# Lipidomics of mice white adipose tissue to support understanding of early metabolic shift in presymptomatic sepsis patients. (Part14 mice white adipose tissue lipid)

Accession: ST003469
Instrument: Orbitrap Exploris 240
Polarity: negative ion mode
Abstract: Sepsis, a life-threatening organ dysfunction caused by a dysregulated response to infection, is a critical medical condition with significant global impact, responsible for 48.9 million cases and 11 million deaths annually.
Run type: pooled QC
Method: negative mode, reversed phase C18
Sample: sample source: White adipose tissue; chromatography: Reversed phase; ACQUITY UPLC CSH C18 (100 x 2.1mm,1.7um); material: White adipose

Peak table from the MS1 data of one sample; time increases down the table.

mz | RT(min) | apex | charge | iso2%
843.490 | 3.17 | 9.9e5 | 1 | 32
625.166 | 3.17 | 9.9e5 | 1 | 39
277.184 | 3.17 | 9.0e5 | - | -
841.489 | 3.17 | 8.5e5 | 1 | -
803.105 | 3.17 | 8.0e5 | 1 | 66
291.200 | 3.17 | 7.6e5 | - | -
235.926 | 3.17 | 5.7e5 | - | -
1470.180 | 3.17 | 5.7e5 | 1 | 32
293.179 | 3.17 | 5.7e5 | - | -
840.489 | 3.17 | 5.6e5 | - | -
305.216 | 3.17 | 5.4e5 | - | -
837.490 | 3.17 | 4.9e5 | - | -
445.275 | 3.17 | 4.5e5 | - | -
403.306 | 3.17 | 4.0e5 | - | -
582.048 | 3.17 | 3.8e5 | - | -
653.089 | 3.17 | 3.5e5 | - | -
790.586 | 3.17 | 3.5e5 | - | -
677.139 | 3.17 | 3.5e5 | - | -
337.205 | 3.17 | 3.5e5 | - | -
281.249 | 3.18 | 2.3e6 | 1 | -
249.978 | 3.18 | 8.0e5 | - | -
570.211 | 3.18 | 5.4e5 | 1 | -
457.226 | 3.18 | 5.4e5 | - | -
309.174 | 3.18 | 5.2e5 | - | -
632.181 | 3.18 | 5.0e5 | 1 | -
472.176 | 3.18 | 4.8e5 | - | -
440.889 | 3.18 | 4.8e5 | - | -
700.168 | 3.18 | 4.7e5 | - | -
295.031 | 3.18 | 3.7e5 | - | -
609.151 | 3.18 | 3.5e5 | - | -
443.223 | 3.18 | 3.5e5 | - | -
299.026 | 3.19 | 3.1e6 | - | -
371.066 | 3.19 | 3.1e6 | 1 | 20
300.026 | 3.19 | 6.9e5 | - | -
381.173 | 3.19 | 6.8e5 | 1 | -
225.008 | 3.19 | 5.1e5 | - | -
417.071 | 3.19 | 4.8e5 | - | -
707.076 | 3.19 | 4.5e5 | - | -
816.021 | 3.19 | 3.7e5 | 1 | 73
519.104 | 3.21 | 1.3e6 | 1 | 28
492.194 | 3.21 | 1.3e6 | 1 | 31
669.120 | 3.21 | 1.1e6 | - | -
442.090 | 3.21 | 1.0e6 | 1 | 96
777.071 | 3.21 | 8.2e5 | 1 | 60
581.048 | 3.21 | 7.4e5 | - | -
357.014 | 3.21 | 7.0e5 | - | -
881.082 | 3.21 | 6.0e5 | - | -
882.083 | 3.21 | 5.5e5 | - | -
301.023 | 3.21 | 5.2e5 | - | -
883.081 | 3.21 | 4.9e5 | 1 | -
708.076 | 3.21 | 3.5e5 | - | -
489.110 | 3.21 | 3.5e5 | - | -
518.142 | 3.22 | 1.7e6 | - | -
520.139 | 3.22 | 1.4e6 | - | -
670.119 | 3.22 | 8.2e5 | - | -
631.078 | 3.22 | 7.0e5 | - | -
633.076 | 3.22 | 5.6e5 | - | -
579.070 | 3.22 | 5.3e5 | - | -
486.160 | 3.22 | 4.8e5 | - | -
632.079 | 3.22 | 4.8e5 | - | -
734.097 | 3.22 | 3.8e5 | 1 | -
785.093 | 3.23 | 8.6e5 | - | -
522.135 | 3.23 | 6.6e5 | - | -
755.077 | 3.23 | 6.4e5 | - | -
645.131 | 3.23 | 6.4e5 | - | -
665.137 | 3.24 | 1.7e6 | - | -
684.058 | 3.24 | 8.8e5 | - | -
593.122 | 3.26 | 3.5e6 | 1 | -
737.993 | 3.26 | 2.6e6 | 1 | 46
1277.185 | 3.26 | 2.0e6 | 1 | 77
589.070 | 3.26 | 1.7e6 | 1 | -
1200.191 | 3.26 | 1.7e6 | 1 | 88
1276.186 | 3.26 | 1.2e6 | - | -
735.996 | 3.27 | 2.9e6 | - | -
203.087 | 3.27 | 2.8e6 | - | -
227.492 | 3.27 | 5.6e5 | - | -
491.090 | 3.28 | 3.1e6 | 1 | 35
1124.188 | 3.28 | 2.8e6 | 1 | 106
203.074 | 3.28 | 1.4e6 | - | -
463.114 | 3.28 | 1.1e6 | - | -
201.071 | 3.28 | 9.7e5 | - | -
513.071 | 3.28 | 8.4e5 | - | -
635.059 | 3.28 | 6.4e5 | - | -
625.106 | 3.28 | 5.9e5 | - | -
419.050 | 3.28 | 5.7e5 | - | -
627.028 | 3.28 | 4.6e5 | - | -
1072.278 | 3.28 | 4.0e5 | - | -
663.995 | 3.29 | 1.9e6 | 1 | -
598.130 | 3.29 | 1.9e6 | 1 | 25
462.117 | 3.29 | 1.7e6 | - | -
607.137 | 3.29 | 9.6e5 | 1 | -
720.010 | 3.29 | 6.3e5 | 1 | -
227.495 | 3.29 | 4.6e5 | - | -
595.100 | 3.30 | 3.2e6 | - | -
224.027 | 3.30 | 1.3e6 | - | -
597.102 | 3.30 | 1.1e6 | - | -
848.058 | 3.30 | 1.1e6 | 1 | 91
668.032 | 3.30 | 8.9e5 | 1 | -
1199.205 | 3.30 | 7.6e5 | - | -
730.040 | 3.30 | 5.7e5 | - | -
1198.205 | 3.30 | 5.6e5 | - | -
625.031 | 3.30 | 5.4e5 | - | -
625.166 | 3.30 | 4.2e5 | - | -
745.117 | 3.31 | 3.4e6 | 1 | 55
655.067 | 3.31 | 1.6e6 | 1 | -
298.047 | 3.31 | 6.7e5 | - | -
650.129 | 3.31 | 6.2e5 | - | -
646.132 | 3.31 | 5.1e5 | - | -
506.052 | 3.31 | 3.4e5 | - | -
744.047 | 3.32 | 3.1e6 | 1 | 79
736.016 | 3.32 | 2.2e6 | 1 | 47
734.018 | 3.32 | 2.0e6 | 1 | -
748.045 | 3.32 | 9.1e5 | 1 | -
645.131 | 3.32 | 7.5e5 | - | -
756.075 | 3.32 | 6.8e5 | - | -
861.087 | 3.32 | 4.9e5 | - | -
880.011 | 3.32 | 4.8e5 | 1 | -
754.076 | 3.33 | 1.5e6 | - | -
966.038 | 3.33 | 6.0e5 | 1 | 62
669.119 | 3.33 | 4.8e5 | - | -
935.108 | 3.35 | 1.4e6 | 1 | 71
956.009 | 3.35 | 9.8e5 | 1 | 88
938.091 | 3.35 | 7.9e5 | 1 | 40
777.070 | 3.35 | 6.5e5 | 1 | 55
885.114 | 3.35 | 4.5e5 | 1 | 37
803.105 | 3.36 | 2.3e6 | 1 | 60
857.093 | 3.36 | 8.5e5 | 1 | 81
757.075 | 3.36 | 7.0e5 | 1 | 47
523.061 | 3.36 | 7.0e5 | 1 | -
947.978 | 3.36 | 6.7e5 | 1 | 58
945.981 | 3.36 | 5.9e5 | 1 | -
697.108 | 3.36 | 5.5e5 | 1 | -
867.122 | 3.36 | 5.0e5 | 1 | 59
884.114 | 3.36 | 4.9e5 | - | -
645.101 | 3.36 | 3.7e5 | - | -
797.962 | 3.37 | 2.6e6 | 1 | 45
805.992 | 3.37 | 2.5e6 | 1 | 73
707.076 | 3.37 | 2.5e6 | 1 | 75
787.068 | 3.37 | 2.3e6 | 1 | 70
795.964 | 3.37 | 2.2e6 | 1 | -
1397.118 | 3.37 | 9.8e5 | 1 | 97
734.096 | 3.37 | 9.6e5 | 1 | 67
816.021 | 3.37 | 7.9e5 | 1 | 55
833.073 | 3.37 | 7.0e5 | 1 | 50
1326.196 | 3.37 | 6.9e5 | 1 | 90
1396.117 | 3.37 | 6.8e5 | - | -
1434.093 | 3.37 | 6.0e5 | 1 | -
841.969 | 3.37 | 5.4e5 | 1 | 89
730.084 | 3.37 | 5.3e5 | - | -
833.938 | 3.37 | 5.3e5 | 1 | 62
1325.195 | 3.37 | 5.1e5 | - | -
831.941 | 3.37 | 4.2e5 | 1 | -
1433.096 | 3.37 | 4.0e5 | - | -
1308.184 | 3.37 | 3.5e5 | 1 | 71
1336.156 | 3.39 | 5.9e5 | 1 | 106
1374.131 | 3.40 | 3.8e5 | - | -
805.175 | 3.41 | 5.5e5 | 1 | 65
773.972 | 3.41 | 3.7e5 | - | -
1315.160 | 3.41 | 3.5e5 | - | -
640.036 | 3.42 | 1.4e6 | 1 | 55
630.007 | 3.42 | 8.2e5 | 1 | 93
650.065 | 3.42 | 5.2e5 | - | -
621.111 | 3.43 | 2.3e6 | 1 | 32
755.077 | 3.44 | 9.9e5 | - | -
645.131 | 3.44 | 5.7e5 | - | -
297.047 | 3.45 | 3.4e6 | 1 | 12
373.045 | 3.45 | 1.6e6 | - | -
519.103 | 3.45 | 5.4e5 | - | -
201.071 | 3.45 | 4.6e5 | - | -
683.135 | 3.45 | 4.5e5 | - | -
447.064 | 3.45 | 4.0e5 | - | -
699.106 | 3.45 | 3.9e5 | 1 | -
1274.196 | 3.47 | 1.1e6 | 1 | -
701.027 | 3.47 | 7.9e5 | 1 | 98
491.090 | 3.47 | 7.8e5 | - | -
651.041 | 3.47 | 6.1e5 | - | -
761.001 | 3.47 | 6.1e5 | - | -
701.103 | 3.47 | 5.3e5 | - | -
581.048 | 3.47 | 5.0e5 | - | -
225.008 | 3.47 | 4.4e5 | - | -
769.033 | 3.47 | 4.3e5 | - | -
1247.230 | 3.47 | 4.0e5 | - | -
795.088 | 3.47 | 3.6e5 | - | -
743.139 | 3.48 | 3.5e6 | 1 | 58
639.127 | 3.48 | 3.5e6 | - | -
1223.272 | 3.48 | 3.0e6 | - | -
1115.212 | 3.48 | 2.8e6 | 1 | 105
1206.261 | 3.48 | 2.7e6 | 1 | 82
640.129 | 3.48 | 2.4e6 | - | -
1205.262 | 3.48 | 2.2e6 | - | -
203.087 | 3.48 | 2.0e6 | - | -
449.043 | 3.48 | 1.7e6 | - | -
807.154 | 3.48 | 1.1e6 | 1 | 48
203.074 | 3.48 | 9.1e5 | - | -
539.092 | 3.48 | 8.7e5 | 1 | -
1249.229 | 3.48 | 8.0e5 | 1 | -
1026.162 | 3.48 | 7.9e5 | 1 | -
761.148 | 3.48 | 7.7e5 | 1 | 54
1314.161 | 3.48 | 6.5e5 | - | -
789.144 | 3.48 | 6.0e5 | - | -
1231.259 | 3.48 | 6.0e5 | 1 | 102
824.041 | 3.48 | 5.2e5 | 1 | -
495.049 | 3.48 | 4.9e5 | - | -
605.043 | 3.48 | 4.7e5 | - | -
1097.202 | 3.48 | 4.2e5 | - | -
451.042 | 3.48 | 3.8e5 | - | -
1313.167 | 3.48 | 3.5e5 | - | -
798.007 | 3.48 | 3.4e5 | - | -
641.104 | 3.49 | 2.2e6 | 1 | 46
595.099 | 3.49 | 2.1e6 | - | -
596.099 | 3.49 | 1.5e6 | - | -
597.098 | 3.49 | 1.5e6 | 1 | -
450.044 | 3.49 | 8.4e5 | - | -
1025.163 | 3.49 | 6.6e5 | - | -
1248.232 | 3.49 | 5.3e5 | - | -
1188.250 | 3.49 | 5.1e5 | 1 | -
560.372 | 3.49 | 5.0e5 | - | -
696.150 | 3.49 | 4.3e5 | - | -
633.076 | 3.49 | 4.0e5 | - | -
579.040 | 3.49 | 3.8e5 | - | -
1260.153 | 3.49 | 3.7e5 | 1 | -
631.078 | 3.49 | 3.7e5 | - | -
739.992 | 3.50 | 3.5e6 | 1 | -
759.004 | 3.50 | 7.7e5 | 1 | -
697.150 | 3.50 | 3.5e5 | - | -
626.271 | 3.51 | 5.3e5 | - | -
579.070 | 3.52 | 6.5e5 | 1 | 44
669.120 | 3.52 | 5.6e5 | - | -
805.175 | 3.52 | 4.4e5 | 1 | -
1283.241 | 3.53 | 1.1e6 | 1 | -
1336.151 | 3.53 | 1.1e6 | 1 | -
804.013 | 3.53 | 3.7e5 | - | -
797.962 | 3.54 | 2.7e6 | 1 | 43
731.064 | 3.54 | 2.4e6 | 1 | 51
1343.208 | 3.54 | 1.7e6 | 1 | -
734.097 | 3.54 | 1.6e6 | 1 | 54
1396.118 | 3.54 | 1.4e6 | 1 | -
759.071 | 3.54 | 4.9e5 | 1 | 58
599.060 | 3.54 | 3.5e5 | - | -
739.086 | 3.54 | 3.3e5 | - | -
795.964 | 3.55 | 2.4e6 | 1 | -
770.017 | 3.55 | 2.0e6 | 1 | 53
805.991 | 3.55 | 5.9e5 | 1 | 64
721.101 | 3.55 | 4.9e5 | 1 | -
910.004 | 3.56 | 7.7e5 | 1 | 102
891.079 | 3.56 | 5.4e5 | 1 | 58
920.033 | 3.57 | 5.4e5 | 1 | 63
857.092 | 3.57 | 4.0e5 | 1 | 109
489.111 | 3.58 | 2.2e6 | 1 | 21
821.115 | 3.58 | 1.2e6 | 1 | 64
714.055 | 3.58 | 1.0e6 | 1 | 67
735.019 | 3.58 | 7.1e5 | - | -
695.129 | 3.58 | 6.0e5 | 1 | 40
803.105 | 3.58 | 6.0e5 | 1 | 61
724.083 | 3.58 | 5.3e5 | 1 | 41
681.942 | 3.58 | 5.3e5 | 1 | 49
703.993 | 3.58 | 4.0e5 | 1 | -
706.025 | 3.58 | 4.0e5 | 1 | 30
679.945 | 3.58 | 3.9e5 | 1 | -
700.002 | 3.60 | 3.2e6 | 1 | 68
689.974 | 3.60 | 2.4e6 | 1 | 97
744.050 | 3.60 | 1.8e6 | 1 | -
710.031 | 3.60 | 1.4e6 | 1 | 39
693.969 | 3.60 | 8.8e5 | 1 | 21
736.017 | 3.60 | 8.7e5 | - | -
727.122 | 3.60 | 8.0e5 | 1 | -
754.076 | 3.60 | 7.6e5 | - | -
935.107 | 3.60 | 6.1e5 | 1 | 76
653.082 | 3.60 | 4.9e5 | - | -
749.984 | 3.60 | 3.6e5 | 1 | 64
945.989 | 3.60 | 3.3e5 | 1 | 107
773.107 | 3.61 | 6.5e5 | 1 | 50
782.002 | 3.61 | 5.1e5 | 1 | 108
819.137 | 3.61 | 4.3e5 | 1 | -
792.031 | 3.61 | 3.8e5 | 1 | 94
256.955 | 3.62 | 3.4e5 | - | -
650.065 | 3.63 | 9.9e5 | 1 | 29
621.111 | 3.64 | 3.1e6 | 1 | 29
640.036 | 3.64 | 2.3e6 | 1 | 61
630.007 | 3.64 | 1.7e6 | 1 | 92
634.002 | 3.64 | 5.3e5 | 1 | 15
654.086 | 3.64 | 3.8e5 | - | -
804.013 | 3.66 | 1.0e6 | 1 | 78
793.985 | 3.66 | 5.2e5 | 1 | 104
815.042 | 3.66 | 3.9e5 | 1 | 33
206.973 | 3.67 | 1.6e6 | 1 | -
219.845 | 3.67 | 4.6e5 | - | -
221.842 | 3.67 | 3.3e5 | - | -
207.837 | 3.68 | 3.7e5 | - | -
210.950 | 3.69 | 3.7e5 | - | -
747.045 | 3.69 | 3.7e5 | - | -
832.094 | 3.72 | 3.5e5 | - | -
579.071 | 3.73 | 1.4e6 | - | -
863.071 | 3.73 | 9.9e5 | - | -
580.071 | 3.73 | 9.2e5 | - | -
812.033 | 3.74 | 3.0e6 | - | -
611.132 | 3.74 | 1.2e6 | - | -
867.128 | 3.74 | 8.2e5 | - | -
823.114 | 3.74 | 5.7e5 | - | -
371.065 | 3.74 | 5.6e5 | - | -
657.137 | 3.74 | 4.7e5 | - | -
731.066 | 3.75 | 3.4e6 | 1 | 49
754.178 | 3.75 | 2.2e6 | - | -
821.117 | 3.75 | 1.5e6 | - | -
373.045 | 3.75 | 1.4e6 | - | -
773.185 | 3.75 | 1.2e6 | 1 | -
763.157 | 3.75 | 1.0e6 | - | -
746.167 | 3.75 | 1.0e6 | - | -
747.168 | 3.75 | 8.8e5 | - | -
299.026 | 3.75 | 8.3e5 | - | -
1419.268 | 3.75 | 8.2e5 | - | -
717.105 | 3.75 | 6.6e5 | - | -
243.053 | 3.75 | 4.5e5 | - | -
846.011 | 3.76 | 1.4e6 | 1 | 54
431.104 | 3.76 | 1.1e6 | - | -
315.057 | 3.76 | 1.1e6 | - | -
201.071 | 3.76 | 9.4e5 | - | -
827.062 | 3.76 | 8.3e5 | - | -
765.153 | 3.76 | 7.7e5 | - | -
831.048 | 3.76 | 7.6e5 | - | -
849.123 | 3.76 | 6.1e5 | - | -
773.068 | 3.76 | 5.8e5 | - | -
288.937 | 3.76 | 5.8e5 | - | -
507.121 | 3.77 | 3.0e6 | 1 | 33
299.043 | 3.77 | 2.9e6 | 1 | -
709.169 | 3.77 | 2.0e6 | 1 | 43
433.103 | 3.77 | 1.7e6 | 1 | -
317.072 | 3.77 | 1.4e6 | - | -
391.092 | 3.77 | 1.4e6 | - | -
857.057 | 3.77 | 1.3e6 | - | -
783.096 | 3.77 | 1.1e6 | 1 | -
844.013 | 3.77 | 9.9e5 | 1 | -
227.494 | 3.77 | 9.7e5 | - | -
447.082 | 3.77 | 8.0e5 | - | -
285.065 | 3.77 | 6.7e5 | - | -
440.888 | 3.77 | 5.6e5 | - | -
812.101 | 3.77 | 4.9e5 | - | -
203.074 | 3.78 | 1.7e6 | - | -
813.033 | 3.78 | 1.7e6 | 1 | -
446.085 | 3.78 | 1.4e6 | - | -
1463.235 | 3.78 | 1.4e6 | - | -
655.068 | 3.78 | 1.3e6 | 1 | -
823.062 | 3.78 | 8.9e5 | - | -
359.083 | 3.78 | 8.4e5 | - | -
612.133 | 3.78 | 7.1e5 | - | -
581.069 | 3.78 | 6.5e5 | - | -
868.048 | 3.78 | 6.2e5 | - | -
896.082 | 3.78 | 4.4e5 | - | -
802.140 | 3.79 | 3.3e6 | - | -
745.117 | 3.79 | 2.4e6 | 1 | 78
1426.258 | 3.79 | 1.4e6 | 1 | -
748.166 | 3.79 | 7.6e5 | - | -
764.155 | 3.79 | 5.1e5 | - | -
609.154 | 3.79 | 4.7e5 | - | -
445.084 | 3.80 | 2.5e6 | - | -
565.109 | 3.80 | 1.4e6 | 1 | 22
493.069 | 3.80 | 5.8e5 | - | -
833.042 | 3.80 | 4.9e5 | - | -
443.247 | 3.81 | 5.1e5 | - | -
717.125 | 3.82 | 1.5e6 | 1 | -
803.140 | 3.83 | 1.5e6 | 1 | -
645.130 | 3.83 | 1.2e6 | 1 | 77
656.160 | 3.83 | 1.1e6 | - | -
754.076 | 3.83 | 9.5e5 | 1 | 40
1348.243 | 3.83 | 4.8e5 | 1 | -
1346.242 | 3.83 | 4.5e5 | - | -
881.081 | 3.83 | 3.8e5 | - | -
828.095 | 3.85 | 3.1e6 | 1 | 59
731.066 | 3.88 | 1.0e6 | 1 | 63
505.051 | 3.89 | 1.9e6 | 1 | 32
748.146 | 3.89 | 1.6e6 | 1 | 44
641.107 | 3.89 | 1.3e6 | 1 | 41
685.151 | 3.89 | 1.1e6 | 1 | 54
821.116 | 3.89 | 8.1e5 | 1 | 56
721.128 | 3.90 | 2.7e6 | 1 | 89
667.141 | 3.90 | 1.1e6 | 1 | 42
772.043 | 3.90 | 4.2e5 | 1 | -
935.109 | 3.91 | 4.0e5 | 1 | 54
804.014 | 3.92 | 6.1e5 | 1 | 68
793.984 | 3.92 | 4.9e5 | 1 | 107
721.148 | 3.94 | 1.1e6 | - | -
705.097 | 3.96 | 6.8e5 | 1 | 79
831.093 | 3.97 | 1.9e6 | 1 | 46
783.114 | 3.97 | 1.4e6 | 1 | 45
839.990 | 3.97 | 1.0e6 | 1 | 107
850.017 | 3.97 | 8.8e5 | 1 | 76
1444.188 | 3.97 | 6.0e5 | 1 | 55
831.960 | 3.97 | 4.4e5 | 1 | 58
791.123 | 3.97 | 4.4e5 | 1 | 47
723.147 | 3.97 | 4.0e5 | - | -
829.963 | 3.98 | 3.4e5 | 1 | -
734.018 | 3.99 | 7.2e5 | 1 | 99
746.046 | 4.00 | 7.7e5 | - | -
850.038 | 4.02 | 3.9e5 | - | -
797.126 | 4.03 | 8.5e5 | 1 | -
875.142 | 4.03 | 5.8e5 | 1 | 77
860.065 | 4.03 | 3.9e5 | 1 | 76
743.138 | 4.05 | 2.2e6 | - | -
744.138 | 4.05 | 1.8e6 | 1 | 51
849.110 | 4.05 | 1.7e6 | - | -
